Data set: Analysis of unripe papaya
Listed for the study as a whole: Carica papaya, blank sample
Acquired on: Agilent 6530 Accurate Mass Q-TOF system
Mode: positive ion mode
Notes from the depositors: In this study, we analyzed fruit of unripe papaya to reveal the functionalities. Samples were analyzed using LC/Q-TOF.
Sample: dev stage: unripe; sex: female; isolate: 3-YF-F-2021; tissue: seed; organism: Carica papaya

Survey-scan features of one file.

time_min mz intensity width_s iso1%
16.80 246.176 1.2e3 4 -
16.84 97.968 1.9e3 47 -
16.88 238.068 1.3e3 16 -
16.88 128.023 1.2e3 7 -
16.88 182.969 1.4e3 4 -
16.89 238.070 1.3e3 2 -
16.90 140.952 1.4e3 12 -
16.91 193.140 1.1e3 10 -
16.93 182.965 1.2e3 2 -
16.98 248.111 2.1e3 5 -
17.00 182.972 1.2e3 3 -
17.00 223.988 1.5e3 4 -
17.01 267.176 1.7e3 4 -
17.01 198.939 1.2e3 35 -
17.03 533.345 1.4e3 4 -
17.04 152.035 1.2e3 10 -
17.04 140.952 1.2e3 4 -
17.08 493.348 1.4e3 6 -
17.09 134.044 1.3e3 6 -
17.10 254.172 1.6e3 3 -
17.11 507.336 1.4e3 4 -
17.13 158.000 1.4e3 7 -
17.13 182.973 1.3e3 2 -
17.14 255.181 2.6e3 9 -
17.14 140.953 1.3e3 7 -
17.20 520.327 3.0e3 5 27
17.21 398.105 1.3e3 8 -
17.25 254.171 1.4e3 5 -
17.26 299.047 1.5e3 4 -
17.27 255.184 1.6e3 2 -
17.28 151.948 1.3e3 52 -
17.28 182.968 1.2e3 3 -
17.28 128.023 1.2e3 25 -
17.30 158.000 1.4e3 12 -
17.33 182.966 1.2e3 2 -
17.33 237.671 1.9e3 3 -
17.35 474.337 1.4e3 3 -
17.37 294.186 1.9e3 5 42
17.38 158.963 3.0e3 75 -
17.41 280.188 2.0e3 3 -
17.41 267.181 1.5e3 3 -
17.42 280.190 2.2e3 2 -
17.42 149.953 1.5e3 2 -
17.42 462.265 1.2e3 4 -
17.44 158.001 1.3e3 36 -
17.44 140.952 1.1e3 15 -
17.46 124.110 2.6e3 5 -
17.46 564.353 2.3e3 5 35
17.46 210.180 1.6e3 5 -
17.46 255.935 1.1e3 3 -
17.46 238.975 3.5e3 2 -
17.47 477.521 2.8e3 3 -
17.47 192.171 1.5e3 3 -
17.47 122.095 1.3e3 6 -
17.48 238.974 3.2e3 4 -
17.48 192.173 1.3e3 4 -
17.48 248.185 1.2e3 3 -
17.48 236.159 1.2e3 1 -
17.48 256.188 3.3e3 5 -
17.48 477.528 2.7e3 2 -
17.48 224.166 1.2e3 2 -
17.49 146.058 2.2e3 5 -
17.56 223.986 2.1e3 47 27
17.60 198.938 1.2e3 17 -
17.63 380.276 1.8e3 5 -
17.63 511.325 1.6e3 5 -
17.64 538.331 1.3e3 2 -
17.64 124.110 1.3e3 4 -
17.65 537.269 3.0e3 4 36
17.65 240.185 1.4e3 3 -
17.65 477.598 1.4e3 4 -
17.66 538.339 1.3e3 2 -
17.66 539.264 1.3e3 2 -
17.67 506.295 1.4e3 2 -
17.67 321.102 1.2e3 2 -
17.69 491.342 1.6e3 11 -
17.70 149.951 1.8e3 52 -
17.70 608.378 1.2e3 4 38
17.73 244.178 2.3e3 5 -
17.73 122.961 1.3e3 3 -
17.74 325.219 2.7e3 15 -
17.74 487.348 1.9e3 4 -
17.75 246.176 1.5e3 20 -
17.75 182.969 1.2e3 6 -
17.76 360.103 1.3e3 3 -
17.77 355.146 3.5e3 4 26
17.77 176.068 1.5e3 3 -
17.78 376.075 1.7e3 4 -
17.79 366.078 1.1e3 11 -
17.80 182.969 1.2e3 5 -
17.82 478.356 1.9e3 5 -
17.84 239.681 1.7e3 4 -
17.84 630.235 1.4e3 4 36
17.90 489.361 1.6e3 4 -
17.91 245.186 3.3e3 5 -
17.91 291.094 2.5e3 5 21
17.92 245.184 3.1e3 4 -
17.92 550.320 1.4e3 4 -
17.92 128.023 1.3e3 6 -
17.94 282.094 1.6e3 5 -
17.94 182.965 1.4e3 5 -
17.94 475.516 1.5e3 2 -
18.00 223.985 1.8e3 3 -
18.01 140.954 1.1e3 15 -
18.06 182.965 1.3e3 3 -
18.11 223.986 1.8e3 19 -
18.13 248.190 1.9e3 5 48
18.14 134.043 1.6e3 3 -
18.14 158.001 1.2e3 14 -
18.16 158.962 2.3e3 4 -
18.16 112.005 1.7e3 28 -
18.17 334.068 2.2e3 5 -
18.17 350.043 1.4e3 6 -
18.18 292.187 1.6e3 5 46
18.19 237.171 2.1e3 6 30
18.19 239.183 1.3e3 4 -
18.20 489.330 1.3e3 5 -
18.21 158.966 2.0e3 5 -
18.23 163.131 1.4e3 13 -
18.23 239.180 1.5e3 4 -
18.26 158.964 2.5e3 21 -
18.27 270.203 2.2e3 6 -
18.27 271.055 2.1e3 4 -
18.27 270.205 2.4e3 2 -
18.28 265.182 2.3e3 4 -
18.28 379.246 1.5e3 2 -
18.28 150.040 1.3e3 5 -
18.28 255.936 1.2e3 11 -
18.32 198.938 1.5e3 14 -
18.35 223.989 1.3e3 1 -
18.36 182.967 1.4e3 3 -
18.38 262.187 1.7e3 6 -
18.38 128.023 1.2e3 21 -
18.41 501.364 1.8e3 5 -
18.41 129.023 1.2e3 3 -
18.42 619.167 1.7e3 7 32
18.42 182.968 1.3e3 1 -
18.45 401.262 1.2e3 3 -
18.45 245.185 3.2e3 5 -
18.45 489.363 1.6e3 4 -
18.49 163.131 1.6e3 13 -
18.50 369.277 1.3e3 4 -
18.50 478.367 1.4e3 2 -
18.52 122.965 1.4e3 3 -
18.54 152.037 1.4e3 7 -
18.55 128.022 1.1e3 4 -
18.56 290.687 1.4e3 3 -
18.57 157.999 1.3e3 2 -
18.58 245.184 1.7e3 5 -
18.60 198.939 1.2e3 13 -
18.63 223.985 1.5e3 2 -
18.65 479.087 2.1e3 4 -
18.66 184.023 1.4e3 5 -
18.66 328.074 1.2e3 3 -
18.67 598.245 1.7e3 4 33
18.67 254.191 3.4e3 6 39
18.67 239.180 1.5e3 3 -
18.72 198.937 1.2e3 7 -
18.74 128.024 1.3e3 13 -
18.77 223.987 1.8e3 19 -
18.80 238.683 2.2e3 2 -
18.80 140.953 1.3e3 19 -
18.81 234.073 1.8e3 4 -
18.81 158.041 1.7e3 4 -
18.83 183.191 1.8e3 11 -
18.86 238.679 2.2e3 16 -
18.87 128.023 1.3e3 3 -
18.87 479.223 1.2e3 4 -
18.88 223.987 1.8e3 10 -
18.91 152.036 1.3e3 16 -
18.91 182.967 1.3e3 5 -
18.92 245.136 1.6e3 5 -
18.94 158.001 1.4e3 28 -
18.95 400.095 2.9e3 5 22
18.95 476.353 1.4e3 24 -
18.95 323.103 2.9e3 5 31
18.97 182.967 1.3e3 1 -
18.99 112.006 2.0e3 50 -
19.00 207.157 1.2e3 2 -
19.01 158.964 2.7e3 24 -
19.01 182.973 1.3e3 5 -
19.04 128.026 1.2e3 3 -
19.06 149.952 1.6e3 12 -
19.07 475.352 3.4e3 12 -
19.07 238.683 1.8e3 6 39
19.09 158.964 2.2e3 77 -
19.12 383.262 1.5e3 3 -
19.14 198.940 1.3e3 13 -
19.14 223.989 1.7e3 12 -
19.15 383.265 1.8e3 8 -
19.16 217.108 1.6e3 6 -
19.21 182.970 1.2e3 6 -
19.22 158.001 1.4e3 21 -
19.23 238.679 1.3e3 17 -
19.26 383.260 1.7e3 8 -
19.30 182.969 1.2e3 11 -
19.31 217.104 1.3e3 10 -
19.33 140.954 1.2e3 24 -
19.35 238.178 3.5e3 20 17
19.36 649.361 1.1e3 5 -
